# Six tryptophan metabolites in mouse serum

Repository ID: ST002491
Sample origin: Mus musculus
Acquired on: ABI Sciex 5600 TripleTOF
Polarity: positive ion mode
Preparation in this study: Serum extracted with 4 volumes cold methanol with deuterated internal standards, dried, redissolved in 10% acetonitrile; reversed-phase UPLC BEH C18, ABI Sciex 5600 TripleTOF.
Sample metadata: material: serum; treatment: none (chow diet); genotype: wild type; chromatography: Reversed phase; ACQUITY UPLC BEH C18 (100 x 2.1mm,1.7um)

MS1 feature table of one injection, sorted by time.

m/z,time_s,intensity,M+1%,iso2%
987.6061,492,4.2e2,87,-
947.5690,492,4.1e2,-,-
851.9308,492,3.9e2,-,-
950.7564,492,2.6e2,-,-
963.3974,492,2.4e2,-,-
914.5653,492,2.1e2,-,-
122.9635,492,1.8e2,-,-
283.1520,495,1.4e3,-,-
985.6150,495,3.3e2,-,-
241.1413,495,2.7e2,-,-
934.5734,495,2.5e2,-,-
978.6010,495,2.3e2,-,-
327.1771,497,2.0e3,-,-
987.7832,497,2.4e2,-,-
926.5772,497,1.1e2,-,-
281.1357,500,9.4e2,-,-
60.0439,500,1.5e2,-,-
932.0830,500,1.1e2,-,-
955.0808,500,9.9e1,-,-
83.9965,503,1.5e2,-,-
354.1931,503,1.2e2,-,-
333.1439,505,1.8e3,-,-
249.1091,505,1.7e3,-,-
567.3323,505,6.9e2,28,-
977.3644,505,1.2e2,-,-
991.0095,505,1.2e2,-,-
449.2709,508,9.2e2,34,-
121.1003,508,5.5e2,-,-
341.1565,508,2.7e2,-,-
980.6070,508,2.3e2,-,-
983.6051,508,1.9e2,-,-
545.3491,508,1.6e2,-,-
251.1250,510,1.1e2,-,-
225.1101,516,1.9e3,-,-
327.1772,516,1.8e3,-,-
287.1851,516,1.6e3,-,-
993.7684,516,3.1e2,-,-
985.1146,516,2.1e2,-,-
544.2157,518,2.3e3,-,-
211.1327,518,2.3e3,-,-
